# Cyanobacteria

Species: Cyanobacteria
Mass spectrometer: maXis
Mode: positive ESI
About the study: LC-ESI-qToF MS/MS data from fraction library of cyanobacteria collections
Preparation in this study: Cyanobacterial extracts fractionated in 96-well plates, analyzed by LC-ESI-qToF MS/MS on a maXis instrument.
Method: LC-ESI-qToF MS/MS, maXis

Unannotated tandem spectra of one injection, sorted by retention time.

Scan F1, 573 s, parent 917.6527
224.1256:0.51;294.9337:0.51;312.1325:0.51;319.9296:0.51;466.5306:0.85;506.2796:0.55;532.3359:0.64;551.2666:0.80;552.2684:0.63;606.2515:0.52;609.2394:0.80;639.2742:1.00;677.9850:0.58;790.0476:0.56.

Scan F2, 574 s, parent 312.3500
158.0475:0.52;158.9595:0.82;161.0994:0.51;163.1417:0.45;174.9357:0.45;187.0733:0.47;201.9048:0.56;231.0938:0.46;265.1158:0.45;269.0184:0.47;269.1718:0.46;275.2690:0.47;310.1303:1.00;310.2225:0.61.

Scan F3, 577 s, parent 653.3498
226.9475:0.43;408.2295:0.40;465.2261:0.64;503.2445:0.50;537.2482:0.68;549.2796:1.00;566.2905:0.58;575.2698:0.42;593.2739:0.71;620.4051:0.59;620.9070:0.63;631.4025:0.39;635.2946:0.46;650.9218:0.44.

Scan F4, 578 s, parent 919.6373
226.9515:1.00;271.8389:0.55;280.0337:0.52;330.9066:0.51;489.1857:0.57;522.3676:0.53;551.2818:0.91;552.2747:0.53;591.2405:0.54;772.0098:0.53;789.9943:0.62;830.5866:0.54;915.3734:0.60;917.5699:0.76.

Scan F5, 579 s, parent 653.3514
422.2435:0.28;465.2241:0.28;491.2049:0.29;503.2393:1.00;504.2477:0.31;521.2903:0.39;549.2852:0.35;566.2866:0.77;567.2858:0.41;575.2602:0.45;576.2705:0.39;620.4062:0.38;620.8983:0.40;635.2840:0.52.

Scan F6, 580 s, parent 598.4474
175.1513:0.31;180.9854:0.26;269.1713:0.26;311.9348:0.29;339.2888:0.28;359.2551:0.28;362.9212:0.38;428.2722:0.29;430.9080:0.40;438.2009:0.30;595.3855:0.47;595.9152:0.48;596.3010:0.35;596.4212:1.00.

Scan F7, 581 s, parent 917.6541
226.9481:1.00;261.1189:0.53;421.2343:0.48;421.9984:0.48;466.5365:0.62;551.2523:0.45;552.2726:0.93;581.2409:0.56;609.2493:0.55;639.2889:0.44;685.4689:0.45;784.7740:0.43;831.5616:0.43;915.5499:0.47.

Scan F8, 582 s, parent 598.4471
223.8062:0.61;226.9468:0.92;227.9606:0.60;339.2896:0.55;340.3598:0.59;362.9230:1.00;362.9989:0.72;461.2542:0.60;481.2771:0.66;505.8034:0.61;529.3218:0.80;551.2419:0.60;554.3581:0.94;556.8724:0.56.

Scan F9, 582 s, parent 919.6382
226.9496:0.85;259.1096:0.81;311.0565:0.62;430.9407:0.63;468.5315:0.63;537.1432:0.67;551.2603:0.64;591.2563:0.67;592.2875:0.60;641.2449:0.77;677.9641:1.00;815.4965:0.64;830.5613:0.71;910.8563:0.67.

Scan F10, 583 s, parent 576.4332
123.1156:0.47;158.9651:0.48;230.0475:0.40;264.1308:0.42;277.1733:0.36;306.8972:0.75;438.1879:0.39;440.3443:0.53;461.2326:0.40;561.4509:0.38;572.5583:0.42;573.4696:0.38;574.4125:1.00;574.4811:0.46.

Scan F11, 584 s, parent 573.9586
146.1027:0.48;148.0649:0.42;200.1351:0.47;208.2622:0.47;226.9580:0.43;242.9211:0.46;300.2744:0.41;369.9857:0.47;402.2876:0.44;506.3627:0.42;557.3371:0.42;570.8358:0.56;571.8490:1.00;571.9299:0.43.

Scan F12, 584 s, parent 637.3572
339.2858:0.30;459.2165:0.15;473.2323:0.22;477.2330:0.11;515.2370:0.11;531.2369:0.11;559.2687:1.00;560.2693:0.45;587.2682:0.23;588.2642:0.15;617.5482:0.20;618.5593:0.13;619.2903:0.46;620.2946:0.23.

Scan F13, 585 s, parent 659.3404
158.9690:0.34;285.2423:0.33;288.9277:0.33;320.8794:0.35;383.1382:0.33;438.2043:0.32;510.2255:0.33;524.8312:0.43;537.2226:0.41;538.2194:0.33;599.2609:0.40;600.2639:0.43;627.2503:1.00;641.2675:0.42.

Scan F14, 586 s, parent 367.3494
106.9653:0.45;145.1012:0.49;158.9538:0.54;208.0982:0.57;252.8811:0.40;253.0331:0.58;355.7361:0.57;365.0956:0.47;365.1430:1.00;365.1920:0.37;365.3012:0.63.

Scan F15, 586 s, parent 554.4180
115.1087:0.44;200.9521:0.40;226.9487:0.47;311.3052:0.47;368.2570:0.39;417.2318:0.38;417.2854:0.40;475.3136:0.38;536.3445:0.48;543.3780:0.42;543.8978:0.52;551.3551:0.95;551.6246:1.00;552.3840:0.76.

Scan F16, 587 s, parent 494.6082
139.8469:0.32;149.0664:0.35;226.9511:0.76;242.2836:0.47;270.3092:1.00;270.8938:0.30;288.9210:0.31;290.3362:0.32;294.9423:0.46;331.2168:0.36;335.2346:0.30;451.2458:0.31;453.7857:0.30;492.1740:0.30.

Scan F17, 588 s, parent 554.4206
158.9662:0.67;226.9546:0.62;230.1165:0.64;246.1571:0.71;276.1556:0.91;278.9348:0.65;301.2256:0.91;312.0920:0.67;460.3730:0.73;491.3431:0.73;543.3678:0.79;545.9966:0.76;552.6290:1.00;552.8630:0.67.

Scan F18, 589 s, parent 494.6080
226.9491:1.00;242.2800:0.24;288.9200:0.36;294.9285:0.29;329.2458:0.22;342.0387:0.27;356.4080:0.32;378.8066:0.23;399.2709:0.24;409.8097:0.26;453.4731:0.23;455.3384:0.26;456.2872:0.24;492.5589:0.41.

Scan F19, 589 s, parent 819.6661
184.0698:0.34;367.2797:0.30;415.2299:0.30;430.9154:0.42;463.2126:0.42;463.7395:0.35;465.2235:0.39;523.3194:1.00;524.3190:0.59;537.3392:0.53;538.3447:0.75;579.4250:0.31;658.5331:0.37;754.5673:0.33.

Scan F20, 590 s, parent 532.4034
226.9533:0.51;248.1592:0.37;298.1703:0.41;365.0784:0.37;395.2256:0.35;465.2151:1.00;466.2141:0.40;501.3493:0.35;505.2379:0.43;521.3512:0.39;521.8550:0.66;529.3834:0.43;529.8864:0.48;530.3783:0.54.

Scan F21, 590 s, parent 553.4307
165.1293:0.36;177.1633:0.38;186.9443:0.43;263.1607:0.41;276.1563:0.47;286.2306:0.45;335.2271:0.41;387.7515:0.49;441.3208:0.51;507.8581:0.58;533.2786:0.39;550.4507:0.43;551.3231:1.00;551.6302:0.61.

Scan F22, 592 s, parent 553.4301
159.1217:0.69;227.1794:0.58;265.1337:0.61;266.9417:0.68;291.8810:0.57;298.1429:0.58;402.2946:0.81;477.1935:0.61;503.3432:0.82;539.9955:0.62;547.6203:0.75;550.5602:0.93;550.6230:0.94;551.3264:1.00.

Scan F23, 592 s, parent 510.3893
175.0874:0.13;177.1048:0.12;211.1116:0.13;242.9336:0.11;254.2815:0.14;307.8907:0.12;308.8937:0.15;439.1746:0.12;499.3507:0.12;500.3607:0.12;507.5575:0.12;508.3671:0.12;508.5789:1.00;508.8408:0.12.

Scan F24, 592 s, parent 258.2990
98.9740:0.07;131.1056:0.18;136.1718:0.07;139.1112:0.08;143.0872:0.11;145.1230:0.09;146.1288:0.07;184.1259:0.11;211.2070:0.08;229.2142:1.00;230.2161:0.11;231.0743:0.07;247.2289:0.11;256.2602:0.18.

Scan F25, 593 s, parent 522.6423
135.0527:0.59;243.1721:0.53;250.8788:0.53;257.0981:0.52;270.3156:1.00;295.0109:0.51;422.2427:0.51;456.8319:0.54;470.2381:0.51;481.2737:0.52;488.4760:0.54;518.3668:0.51;519.9402:0.66;520.5819:1.00.

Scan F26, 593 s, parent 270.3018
111.1171:0.84;140.9152:0.94;143.8168:0.84;146.9722:0.84;174.1305:0.84;184.8878:0.98;191.9737:0.80;218.0469:1.00;251.1973:0.86.

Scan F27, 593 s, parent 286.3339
107.0868:0.46;158.9639:0.40;161.0532:0.40;215.1911:0.36;217.1486:0.54;250.1953:0.37;284.2975:0.99;284.3371:1.00.

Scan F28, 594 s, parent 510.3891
188.1001:0.08;257.2448:0.08;306.8872:0.13;308.8907:0.09;326.0762:0.09;369.2698:0.08;371.1705:0.10;442.8571:0.10;499.3496:0.09;499.6806:0.10;506.2995:0.08;507.3237:0.08;508.3720:0.15;508.5823:1.00.

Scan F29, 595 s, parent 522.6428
184.8851:0.90;185.1314:0.72;230.1981:0.79;246.1260:0.74;252.8760:0.94;270.3108:0.90;376.1737:0.76;388.8510:0.88;438.0539:0.71;439.1501:0.72;488.3175:0.82;488.4890:0.72;502.3153:0.79;520.5821:1.00.

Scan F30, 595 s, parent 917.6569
226.9490:0.82;362.9313:0.45;498.9066:0.53;551.2651:1.00;552.2700:0.55;555.2569:0.45;563.2621:0.36;564.2447:0.36;590.1136:0.42;624.4838:0.37;634.8622:0.42;639.2872:0.39;757.4678:0.37;789.9805:0.47.

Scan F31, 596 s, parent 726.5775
203.1830:0.05;226.9606:0.05;296.2573:0.06;309.2123:0.05;355.8597:0.05;532.4647:0.05;550.4789:1.00;551.4859:0.36;552.4891:0.16;592.4818:0.05;597.1342:0.05;685.4357:0.11;686.4280:0.06;723.9922:0.06.

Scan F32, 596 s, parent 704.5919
226.9503:0.10;238.2518:0.33;239.2553:0.06;254.2473:0.05;256.2617:0.30;272.2562:0.19;492.4803:0.16;510.4866:0.81;511.4894:0.29;512.4914:0.06;528.4963:1.00;529.5001:0.33;530.4985:0.05;686.5242:0.10.

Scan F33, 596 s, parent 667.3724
465.2296:0.43;503.2407:1.00;504.2362:0.43;521.2872:0.82;522.2914:0.36;549.2812:0.83;550.2809:0.52;551.2767:0.37;565.2672:0.44;566.2874:0.96;576.2567:0.35;593.2821:0.42;594.2840:0.38;649.3080:0.75.

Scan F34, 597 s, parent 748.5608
160.9837:0.62;226.9483:0.45;284.9126:0.45;478.9299:0.44;575.5005:0.63;576.5117:0.62;593.5022:0.58;689.4818:0.46;709.3807:0.54;711.3964:0.46;730.4786:1.00;731.4798:0.57;745.8571:0.51;746.8465:0.87.

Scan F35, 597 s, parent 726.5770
226.9482:0.07;436.3680:0.05;550.4790:1.00;551.4808:0.23;552.4869:0.06;553.4146:0.05;592.4874:0.08;658.3032:0.05;680.5240:0.06;685.4364:0.18;686.4418:0.05;694.9289:0.05;719.9805:0.05;724.2320:0.05.

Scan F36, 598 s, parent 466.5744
207.2088:0.52;214.2488:0.48;219.1851:0.57;242.2800:1.00;243.2834:0.48;248.2281:0.41;251.1305:0.55;314.1870:0.46;407.2350:0.42;407.3555:0.57;437.6618:0.43;464.2652:0.62;464.4137:0.62;464.7677:0.46.

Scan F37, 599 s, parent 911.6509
226.9463:0.30;242.9221:0.12;282.9304:0.14;472.9206:0.12;498.9234:0.11;513.3047:0.25;579.2640:0.18;711.0692:0.12;779.5632:0.12;881.5718:0.13;895.7861:0.13;909.2017:0.11;909.6494:1.00;911.6489:0.41.

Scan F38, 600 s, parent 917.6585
158.9635:0.56;226.9526:0.75;492.2736:0.61;521.2648:0.54;529.2280:0.52;551.2523:0.68;552.2672:0.52;553.2871:0.86;640.0497:0.62;640.2813:0.52;725.8553:0.51;779.5845:0.97;789.9952:1.00;913.6896:0.57.

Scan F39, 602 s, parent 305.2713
247.0913:0.34;262.9057:0.46;278.1275:0.37;301.1916:0.45;303.1251:0.27;303.1452:1.00;303.2275:0.33.

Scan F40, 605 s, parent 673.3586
226.9519:1.00;266.9455:0.25;468.7808:0.32;499.5013:0.25;521.1883:0.32;537.2284:0.71;537.3593:0.26;538.2346:0.33;583.2697:0.29;599.2684:0.56;600.2661:0.57;627.2535:0.61;628.2560:0.31;640.9552:0.26.

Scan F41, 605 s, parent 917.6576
226.9473:0.99;518.2220:0.39;549.2412:0.39;551.2682:1.00;552.2703:0.45;578.8417:0.42;579.2600:0.58;639.2773:0.43;646.2560:0.43;707.7267:0.41;759.0632:0.42;832.5793:0.47;913.7032:0.40;915.4136:0.40.

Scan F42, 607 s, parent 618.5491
459.2125:0.14;460.2225:0.12;461.2294:0.13;473.2309:0.05;493.2509:0.05;505.2200:0.05;515.2379:0.05;533.2485:0.10;534.2552:0.05;561.2844:1.00;562.2883:0.29;575.2631:0.05;593.2745:0.17;594.2855:0.06.

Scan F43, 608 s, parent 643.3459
217.1541:0.27;232.9021:0.25;291.1844:0.35;294.8601:0.27;408.2921:0.25;460.3045:0.27;484.2052:0.25;510.2110:0.32;539.2838:0.26;632.7108:0.26;640.4720:0.94;640.9150:0.28;641.1551:0.24;641.4731:1.00.

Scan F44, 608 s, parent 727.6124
135.1196:0.33;147.1192:0.36;184.0756:0.36;226.9534:0.36;229.1423:0.32;252.8669:0.37;253.8776:0.33;320.8742:0.60;443.3101:0.95;664.2707:0.30;685.4329:1.00;686.4292:0.35;697.5411:0.66;698.5383:0.48.

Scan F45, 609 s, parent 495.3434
220.9311:0.24;226.9505:1.00;242.2820:0.31;243.2773:0.23;270.3125:0.30;288.9170:0.24;319.8777:0.23;343.2985:0.26;357.1408:0.27;362.9191:0.27;403.1372:0.24;413.2669:0.38;414.2670:0.26;463.7350:0.32.

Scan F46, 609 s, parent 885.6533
226.9511:0.04;413.2645:0.42;414.2637:0.06;494.5644:0.30;495.2986:1.00;495.5659:0.10;496.3009:0.36;497.3036:0.06.

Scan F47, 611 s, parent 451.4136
80.9429:0.05;171.0038:0.05;174.9481:0.06;301.1427:0.06;317.1823:0.05;398.7741:0.06;399.2074:0.05;409.9549:0.06;413.1564:0.06;413.2646:1.00;413.3708:0.06;414.1683:0.05;414.2687:0.18;431.3075:0.06.

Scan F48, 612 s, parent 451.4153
116.1144:0.11;189.0183:0.12;285.3295:0.12;339.8600:0.12;353.1136:0.11;370.0925:0.13;406.8343:0.13;407.3230:0.12;409.2986:0.11;410.7493:0.12;412.1015:0.12;413.2676:1.00;414.2693:0.41;437.3463:0.11.

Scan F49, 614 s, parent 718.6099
252.2669:0.27;270.2770:0.38;271.2817:0.13;272.2538:0.17;273.2606:0.05;288.2886:0.05;506.4926:0.06;524.5018:0.63;525.5049:0.20;526.5060:0.05;542.5119:1.00;543.5146:0.38;544.5193:0.10;700.5397:0.07.

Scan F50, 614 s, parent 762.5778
203.1411:0.29;210.9120:0.34;217.0807:0.29;221.0002:0.46;245.1556:0.31;458.2570:0.31;467.4319:0.29;482.3923:0.32;500.3914:0.71;508.2863:0.35;564.4931:0.29;606.5015:0.44;744.4990:1.00;745.5114:0.40.

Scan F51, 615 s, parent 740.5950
546.4891:0.04;564.4953:1.00;565.4984:0.41;566.5007:0.07;606.5073:0.06.

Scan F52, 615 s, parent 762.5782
143.0037:0.35;160.9796:0.33;202.9877:0.33;209.0605:0.32;216.9231:0.37;247.0255:0.32;357.1517:0.42;418.9929:0.35;500.3901:1.00;606.5045:0.46;702.4890:0.38;703.4926:0.62;744.4966:0.90;745.5037:0.90.

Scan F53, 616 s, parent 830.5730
173.0787:0.08;191.1388:0.10;226.9467:0.21;420.8731:0.09;431.9271:0.08;469.2063:0.09;498.8970:0.09;556.8657:0.11;650.7224:0.08;702.4987:0.09;744.4908:0.18;762.5074:1.00;763.5114:0.53;764.5185:0.31.

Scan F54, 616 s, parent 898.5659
226.9539:0.18;503.2441:0.49;531.2479:0.22;537.2413:0.31;538.2578:0.38;564.2593:0.18;565.2444:0.65;581.2634:0.29;591.2599:0.47;607.2436:0.27;625.2581:0.54;762.5107:1.00;763.5088:0.53;875.6323:0.18.

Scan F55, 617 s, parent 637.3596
158.9630:0.22;226.9484:0.20;362.9209:0.21;430.9120:0.23;463.2120:0.17;477.2227:0.25;505.2602:0.16;561.2725:0.17;564.2619:0.22;577.2755:0.15;578.2914:1.00;579.2827:0.32;635.5017:0.17;635.5492:0.19.

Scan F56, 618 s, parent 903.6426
503.2437:0.49;504.2430:0.24;537.2512:0.55;538.2546:0.89;539.2604:0.49;565.2444:1.00;566.2415:0.40;591.2538:0.31;606.2546:0.36;607.2537:0.30;608.2587:0.35;625.2657:0.97;626.2653:0.37;763.5096:0.23.

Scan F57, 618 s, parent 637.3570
116.0671:0.18;158.9643:0.41;226.9531:0.52;362.9216:0.75;430.9100:0.35;477.2355:0.34;478.2348:0.32;504.2323:0.23;550.2516:0.19;561.2804:0.39;564.2744:0.57;578.2877:1.00;579.2938:0.74;580.2802:0.35.

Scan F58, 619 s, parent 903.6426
226.9509:0.44;503.2401:0.27;504.2455:0.29;537.2467:0.57;538.2548:0.81;539.2586:0.40;565.2440:0.90;566.2449:0.62;582.2729:0.30;591.2514:0.30;606.2409:0.32;607.2584:0.64;625.2635:1.00;626.2664:0.31.

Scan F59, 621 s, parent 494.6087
90.9926:0.22;158.9644:0.44;191.1276:0.17;226.9495:1.00;242.2905:0.41;267.7841:0.18;270.3080:0.23;288.9201:0.22;356.9072:0.17;362.9237:0.18;414.2767:0.17;453.7755:0.22;492.3061:0.18;492.5443:0.37.

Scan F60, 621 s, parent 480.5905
111.1147:0.80;153.1267:0.75;242.2847:0.71;296.8759:0.82;376.0840:0.75;394.0780:0.94;413.2572:0.84;441.2955:0.75;442.3326:0.78;442.9648:0.73;443.1324:0.90;447.0663:1.00;464.4246:0.76;478.4500:0.80.

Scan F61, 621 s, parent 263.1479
173.8439:0.17;187.0802:0.18;205.9016:0.20;240.2261:0.21;261.1291:1.00.

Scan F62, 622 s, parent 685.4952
173.1337:0.29;192.9451:0.28;226.9538:1.00;247.1319:0.37;327.0681:0.37;354.7939:0.28;356.7646:0.28;414.9213:0.32;526.0284:0.33;531.2446:0.31;618.0197:0.31;633.4664:0.28;664.5934:0.41;683.4388:0.68.

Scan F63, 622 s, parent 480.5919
158.9560:0.70;207.0026:0.92;207.1315:0.80;240.2695:0.70;256.2957:0.82;261.1242:0.80;283.1682:0.92;326.9493:0.74;417.1457:1.00;439.0493:0.74;464.4936:0.86;465.5150:0.70;474.0380:0.94;477.2976:0.70.

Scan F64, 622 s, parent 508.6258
186.9143:0.61;187.1484:1.00;226.9573:0.66;249.1633:0.62;254.2782:0.57;268.3023:0.68;306.8923:0.73;395.8066:0.58;398.7100:0.58;437.1748:0.57;443.3296:0.62;453.7821:0.76;477.7586:0.57;483.9115:0.77.

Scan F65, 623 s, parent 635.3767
158.9636:0.13;226.9509:0.18;362.9250:0.22;430.9035:0.35;461.2290:0.25;462.2271:0.12;473.2347:0.19;533.2521:0.12;534.2596:0.13;561.2836:1.00;562.2866:0.76;563.2963:0.42;564.2996:0.24;607.2985:0.18.

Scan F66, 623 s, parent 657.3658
226.9543:0.72;262.2574:0.33;265.8988:0.32;326.8846:0.44;456.8377:0.35;469.1993:0.41;518.9911:0.38;519.8983:0.32;539.2420:0.41;540.2303:0.70;556.2694:0.32;585.2799:1.00;586.2692:0.43;628.4077:0.32.

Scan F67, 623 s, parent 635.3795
459.2154:0.07;460.2251:0.08;461.2291:0.18;462.2386:0.07;533.2544:0.15;534.2606:0.07;535.2733:0.10;561.2849:1.00;562.2891:0.45;563.2977:0.32;564.3026:0.14;589.2751:0.08;607.2930:0.16;608.2911:0.09.

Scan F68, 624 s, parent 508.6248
142.9372:0.48;171.1442:0.57;226.2474:0.51;226.9471:0.52;227.0624:0.48;270.3109:0.56;306.8954:1.00;371.1800:0.49;373.0034:0.60;397.2373:0.50;417.4915:0.57;439.1440:0.88;451.6990:0.60;506.5706:0.81.

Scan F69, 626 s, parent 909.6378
174.9402:0.19;226.9481:1.00;311.2489:0.21;362.9268:0.33;498.8959:0.22;560.1586:0.25;567.2514:0.26;630.2708:0.22;634.8745:0.21;657.3433:0.43;905.5562:0.27;906.5815:0.24;907.6378:0.22;909.6451:0.25.

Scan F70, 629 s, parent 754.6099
195.0023:0.07;226.9509:0.07;310.1364:0.07;340.2886:0.07;352.8959:0.07;362.9378:0.07;447.8917:0.07;561.5014:0.07;578.5092:1.00;579.5150:0.59;620.5082:0.14;686.5394:0.07;709.4304:0.09;752.6339:0.12.

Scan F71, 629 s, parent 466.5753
128.9503:0.79;184.8874:0.74;214.2458:0.72;226.9470:0.83;242.2881:0.64;270.3075:0.74;325.6731:0.72;333.0116:0.71;352.8697:0.72;395.2761:0.76;430.5177:1.00;443.4468:0.66;458.1121:0.81;463.7732:0.72.

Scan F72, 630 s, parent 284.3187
109.1059:1.00;116.9714:0.90;130.9557:0.80;140.8794:0.88;194.8683:0.92;207.1715:0.82;218.9170:0.90;221.2195:0.90;237.2299:0.84;243.8869:0.88.

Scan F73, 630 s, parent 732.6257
158.9685:0.08;266.2837:0.39;272.2569:0.45;284.2921:0.32;285.2964:0.14;430.8988:0.09;458.2071:0.13;521.5031:0.11;538.5172:1.00;539.5165:0.32;540.5238:0.11;556.5287:0.98;557.5303:0.23;714.5577:0.08.

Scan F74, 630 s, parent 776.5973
107.0845:0.43;226.9483:0.68;243.1809:0.39;348.1938:0.41;362.9244:0.81;365.9342:0.42;387.2773:0.40;551.2770:0.51;578.5145:0.40;634.9146:0.44;758.5165:1.00;772.5157:0.63;773.4442:0.40;773.8603:0.73.

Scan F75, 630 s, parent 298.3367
100.0797:0.34;124.1108:0.43;142.9966:0.30;184.8870:1.00;219.2175:0.33;233.2237:0.32;240.2231:0.29;251.1904:0.33;251.2309:0.26;255.2279:0.32;261.2013:0.37;281.8736:0.28.

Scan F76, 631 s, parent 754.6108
226.9505:0.12;514.4152:0.06;528.4062:0.07;560.0167:0.06;578.5088:1.00;579.5143:0.31;580.5204:0.10;662.5351:0.06;709.3756:0.11;711.3798:0.06;713.4384:0.06;750.6173:0.06;752.6323:0.09;752.7038:0.07.

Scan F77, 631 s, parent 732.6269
158.9643:0.11;226.9520:0.20;266.2823:0.27;267.2907:0.15;284.2913:0.36;285.2980:0.11;503.4994:0.13;520.5051:0.28;538.5188:0.97;539.5182:0.52;556.5263:1.00;557.5302:0.47;558.5321:0.15;729.4972:0.12.

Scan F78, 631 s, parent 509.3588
142.9372:0.68;226.9574:0.61;243.1997:0.62;250.2452:0.62;258.0431:0.73;260.1027:0.71;262.8025:0.62;285.2954:0.62;306.8966:0.62;371.2068:0.68;460.1677:0.62;492.4771:0.88;505.3766:0.73;507.3055:1.00.

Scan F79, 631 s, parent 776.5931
120.9915:0.63;160.9814:0.92;195.0061:0.53;226.9535:1.00;249.1257:0.56;345.1482:0.48;430.9095:0.72;497.1651:0.62;497.3056:0.76;511.3217:0.51;673.8138:0.55;740.9785:0.56;773.4260:0.53;773.7436:0.57.

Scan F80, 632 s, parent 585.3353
158.9710:0.21;190.9021:0.26;226.9480:0.21;284.8483:0.20;354.8275:0.20;376.3543:0.22;422.2416:0.23;449.1602:0.24;471.3682:0.26;548.6168:0.21;553.8779:0.30;582.4015:1.00;582.9004:0.41;583.3949:0.31.

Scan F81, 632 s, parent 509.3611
235.1333:0.45;247.9365:0.49;268.2990:0.63;270.3172:0.56;279.2236:0.38;371.1643:0.58;371.6590:0.36;439.1597:0.55;441.2995:0.49;466.3911:0.43;474.2978:0.42;506.8312:0.44;507.3340:1.00;507.8040:0.37.

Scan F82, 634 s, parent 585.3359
144.0933:0.28;198.1348:0.26;230.0526:0.33;239.1200:0.32;252.8772:0.30;285.2614:0.31;406.9695:0.33;453.8706:0.28;496.7606:0.35;552.2910:0.34;552.6746:0.28;554.3741:0.37;582.3985:1.00;582.9045:0.68.

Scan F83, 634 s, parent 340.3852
173.0968:0.41;184.8846:0.49;190.8113:0.49;194.0910:0.59;203.9302:0.44;204.0581:0.47;222.1944:0.54;307.1888:0.41;331.7958:0.44;338.3378:1.00.

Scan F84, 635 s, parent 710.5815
226.9530:0.13;257.1931:0.11;418.2110:0.21;494.1783:0.13;495.2685:0.17;534.4822:1.00;535.4842:0.36;576.4865:0.22;576.5248:0.12;577.5047:0.11;638.9171:0.12;664.4749:0.14;707.4700:0.24;708.4602:0.16.

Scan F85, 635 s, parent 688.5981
137.1324:0.09;238.2531:0.44;256.2626:0.66;405.9225:0.10;476.4738:0.12;494.4906:0.58;495.4938:0.49;512.4153:0.10;512.5010:1.00;513.5060:0.22;514.5097:0.16;685.4337:0.43;686.4506:0.23;686.9563:0.11.

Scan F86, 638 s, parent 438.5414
185.8896:0.84;201.0698:0.65;214.2512:0.77;215.2515:0.74;257.8315:1.00;301.1667:0.70;311.1635:0.79;371.1659:0.89;404.2517:0.70;436.3587:0.68;436.4003:0.61.

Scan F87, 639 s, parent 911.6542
226.9504:0.93;294.9346:0.42;380.0578:0.39;494.5579:0.54;522.5971:0.41;607.2759:0.60;629.2254:0.65;634.8696:1.00;657.3440:0.99;658.3480:0.59;776.5184:0.46;907.6262:0.40;908.5565:0.52;909.6475:0.72.

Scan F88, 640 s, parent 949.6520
513.1797:0.06;525.2112:0.07;526.2170:0.05;543.2289:0.04;555.1858:0.18;556.1833:0.07;586.2004:0.05;587.2094:0.06;588.2157:0.04;615.2443:1.00;616.2477:0.46;617.2415:0.14;674.2585:0.06;675.2784:0.04.

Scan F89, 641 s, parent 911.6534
226.9481:0.51;362.9237:0.31;430.9052:0.24;494.5648:0.27;495.5695:0.24;522.6003:0.18;630.2182:0.15;657.3380:1.00;658.3484:0.29;659.3661:0.21;703.8582:0.19;749.5167:0.22;776.5193:0.19;909.6465:0.27.

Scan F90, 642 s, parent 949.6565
525.2111:0.13;526.2159:0.04;527.2083:0.06;544.2280:0.04;555.1857:0.09;556.1913:0.07;586.2039:0.06;587.2141:0.07;615.2451:1.00;616.2473:0.41;617.2428:0.11;618.2454:0.04;675.2570:0.04;945.5700:0.04.

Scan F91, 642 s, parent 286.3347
125.0457:0.09;155.1772:0.08;201.9964:0.08;215.8855:0.09;217.1740:0.07;218.9136:0.08;220.9322:0.08;251.9063:0.11;260.0506:0.08;269.8130:0.08;274.7452:0.08;284.2927:1.00.
